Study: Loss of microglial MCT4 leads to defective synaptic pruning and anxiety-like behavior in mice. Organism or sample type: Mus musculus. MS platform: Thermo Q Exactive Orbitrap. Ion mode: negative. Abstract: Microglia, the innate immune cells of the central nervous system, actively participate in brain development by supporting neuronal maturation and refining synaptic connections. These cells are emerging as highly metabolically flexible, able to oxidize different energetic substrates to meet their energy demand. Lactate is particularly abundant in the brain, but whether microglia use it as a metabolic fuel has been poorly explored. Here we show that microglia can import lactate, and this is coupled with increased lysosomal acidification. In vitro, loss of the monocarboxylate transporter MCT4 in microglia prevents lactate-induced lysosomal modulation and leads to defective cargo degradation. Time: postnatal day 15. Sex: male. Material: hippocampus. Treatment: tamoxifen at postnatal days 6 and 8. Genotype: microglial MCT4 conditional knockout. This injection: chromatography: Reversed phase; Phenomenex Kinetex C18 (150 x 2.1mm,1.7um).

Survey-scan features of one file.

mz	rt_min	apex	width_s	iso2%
178.944	3.78	1.3e6	4	-
198.896	3.78	1.2e6	3	-
135.893	3.78	1.1e6	7	32
240.907	3.78	1.0e6	2	-
318.884	3.78	5.0e5	2	-
132.899	3.78	4.9e5	7	-
96.975	3.78	4.6e5	4	-
277.874	3.78	4.4e5	4	-
103.002	3.78	3.2e5	3	-
436.820	3.78	2.5e5	2	80
380.847	3.78	2.3e5	1	-
378.851	3.78	1.9e5	2	-
199.896	3.78	1.8e5	3	-
416.814	3.78	1.6e5	2	94
241.906	3.78	1.5e5	3	-
260.913	3.78	1.4e5	2	-
179.943	3.78	1.1e5	4	-
298.878	3.78	1.1e5	2	-
238.911	3.79	1.0e6	3	-
155.000	3.79	7.6e5	3	-
176.948	3.79	4.5e5	4	-
356.847	3.79	3.7e5	3	58
88.986	3.79	2.5e5	4	-
292.899	3.79	1.8e5	3	-
316.889	3.79	1.5e5	3	-
258.917	3.79	1.4e5	2	-
239.911	3.79	1.4e5	3	-
376.855	3.79	1.2e5	2	-
392.824	3.79	1.0e5	3	78
94.979	3.79	1.6e6	2	-
236.915	3.79	4.2e5	4	-
290.903	3.79	1.2e5	4	-
355.851	3.80	1.2e5	6	-
354.851	3.82	4.4e5	6	-
352.856	3.82	2.1e5	6	-
118.925	3.82	2.0e5	19	-
76.968	3.83	2.0e5	21	-
94.979	3.85	2.4e6	3	-
96.968	3.85	1.7e6	3	-
196.901	3.85	8.7e5	14	-
